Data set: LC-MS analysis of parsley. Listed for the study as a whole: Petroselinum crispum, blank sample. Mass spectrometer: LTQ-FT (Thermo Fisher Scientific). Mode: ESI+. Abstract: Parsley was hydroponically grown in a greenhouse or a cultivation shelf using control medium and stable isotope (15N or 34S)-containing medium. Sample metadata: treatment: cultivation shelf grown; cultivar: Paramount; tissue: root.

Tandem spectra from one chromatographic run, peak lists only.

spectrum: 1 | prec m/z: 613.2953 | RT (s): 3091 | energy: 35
595.3498 0.04
459.2891 0.33
441.2326 1.00
424.2130 0.03
//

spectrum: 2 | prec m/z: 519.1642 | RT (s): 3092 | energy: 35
501.3708 0.26
500.7352 0.08
491.3312 0.05
487.2916 0.21
486.6851 0.03
475.2125 0.03
433.1964 0.11
343.1560 0.18
329.2114 0.03
271.1137 1.00
//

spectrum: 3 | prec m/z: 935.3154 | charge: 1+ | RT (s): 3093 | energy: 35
917.3970 0.34
916.3163 0.08
904.3073 0.06
898.6010 0.06
889.1993 0.68
884.6608 0.04
871.3481 0.11
860.2875 0.07
854.3953 0.05
853.3177 0.07
838.6729 0.04
820.9715 0.08
804.6666 0.03
787.2167 0.04
773.1409 0.25
771.2408 0.03
755.1063 0.03
727.3336 0.13
726.5655 0.03
709.4468 0.15
691.3140 0.08
686.8906 0.07
682.0391 0.06
603.2995 0.05
565.5525 0.04
529.3102 0.08
457.2908 0.06
439.3011 0.09
433.1009 0.56
367.0763 0.07
337.1660 0.05
295.2249 0.04
271.1254 1.00
//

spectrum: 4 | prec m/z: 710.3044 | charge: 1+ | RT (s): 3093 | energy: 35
694.3125 0.37
693.3760 1.00
692.6201 0.32
676.1962 0.04
675.3574 0.12
674.5097 0.14
667.4595 0.29
666.3901 0.51
650.4445 0.24
649.3895 0.29
648.6172 0.18
636.3935 0.16
635.3606 0.22
630.4414 0.04
618.3578 0.10
617.3661 0.05
607.4891 0.04
600.3633 0.05
599.3727 0.06
589.4935 0.04
582.5250 0.04
581.4603 0.09
565.3754 0.05
564.3608 0.13
563.7245 0.07
553.4456 0.28
552.2994 0.53
544.5512 0.03
535.3246 0.04
521.4719 0.04
520.3604 0.20
508.4556 0.04
433.4272 0.03
403.3815 0.06
//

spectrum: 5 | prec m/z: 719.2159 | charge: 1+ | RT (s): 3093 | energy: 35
701.2823 0.03
557.2809 0.08
433.1207 0.47
271.0859 1.00
//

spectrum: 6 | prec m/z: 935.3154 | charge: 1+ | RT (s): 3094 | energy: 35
917.2687 0.09
890.3355 0.07
889.2162 0.64
872.3674 0.03
871.4760 0.07
853.2975 0.06
774.0859 0.08
773.2017 0.21
727.3244 0.36
709.3725 0.12
691.4269 0.04
565.3240 0.04
457.0831 0.04
439.2650 0.11
433.1166 0.46
313.1754 0.07
271.0685 1.00
//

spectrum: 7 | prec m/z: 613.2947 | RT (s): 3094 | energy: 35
595.4579 0.04
459.2640 0.28
441.2555 1.00
//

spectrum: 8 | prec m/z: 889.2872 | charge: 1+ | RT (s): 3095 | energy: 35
871.3472 1.00
870.3631 0.56
858.5811 0.25
849.5626 0.14
845.3155 0.14
844.1529 0.19
826.5660 0.12
813.2557 0.11
809.2621 0.29
762.6180 0.23
760.3647 0.79
759.5965 0.88
742.3093 0.44
726.2719 0.14
724.2100 0.23
714.4228 0.20
709.2994 0.15
706.2040 0.33
679.4933 0.23
661.5678 0.13
639.1882 0.15
613.3537 0.19
600.5521 0.13
582.5424 0.26
581.5023 0.23
564.3375 0.13
549.4500 0.36
510.2646 0.10
500.3313 0.18
451.1083 0.13
435.1968 0.14
396.2997 0.09
363.1309 0.11
322.2429 0.11
313.2660 0.11
301.0833 0.20
//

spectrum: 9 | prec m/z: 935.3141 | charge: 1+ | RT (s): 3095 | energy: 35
917.5007 0.11
916.6216 0.17
904.3644 0.03
901.6667 0.05
899.2253 0.03
891.6069 0.04
890.5043 0.06
889.3654 0.78
874.6026 0.03
871.0539 0.03
865.0587 0.07
853.5073 0.18
849.0764 0.04
826.2191 0.07
787.4099 0.08
773.2515 0.27
769.5667 0.03
727.3400 0.34
709.3990 0.16
691.2924 0.05
606.0539 0.04
565.2683 0.06
475.4276 0.04
466.4169 0.05
457.2420 0.09
439.3441 0.04
433.2665 0.69
415.1314 0.12
403.0060 0.04
379.0214 0.04
349.2903 0.05
313.1310 0.04
271.1252 1.00
//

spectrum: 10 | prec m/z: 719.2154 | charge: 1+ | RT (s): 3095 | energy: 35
701.4321 0.03
557.2794 0.08
433.1631 0.42
271.1123 1.00
//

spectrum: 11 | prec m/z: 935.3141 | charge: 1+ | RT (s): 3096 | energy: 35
917.3438 0.05
890.3533 0.04
889.2115 0.66
871.2567 0.05
853.2360 0.07
773.2086 0.14
727.2287 0.29
709.2297 0.10
691.2691 0.04
457.1402 0.06
439.1818 0.06
433.1571 0.56
421.3173 0.05
337.1685 0.03
313.2217 0.05
271.1003 1.00
//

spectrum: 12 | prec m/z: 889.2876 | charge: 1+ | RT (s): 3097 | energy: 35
871.6425 0.72
870.5183 1.00
853.4850 0.45
852.4011 0.36
845.2170 0.52
843.9711 0.46
842.8547 0.69
837.0899 0.47
834.5491 0.12
826.5472 0.16
822.4876 0.12
809.4016 0.32
790.5421 0.12
760.3824 0.74
759.3273 0.47
758.0837 0.14
742.2621 0.80
741.6573 0.18
727.0324 0.17
708.9015 0.21
706.0001 0.14
681.2939 0.14
680.5680 0.18
582.2220 0.31
580.8262 0.11
579.5311 0.37
563.5273 0.13
562.4204 0.17
547.3895 0.12
515.1177 0.17
512.4266 0.12
455.4259 0.21
436.4059 0.19
432.9493 0.11
285.8002 0.14
271.2225 0.34
//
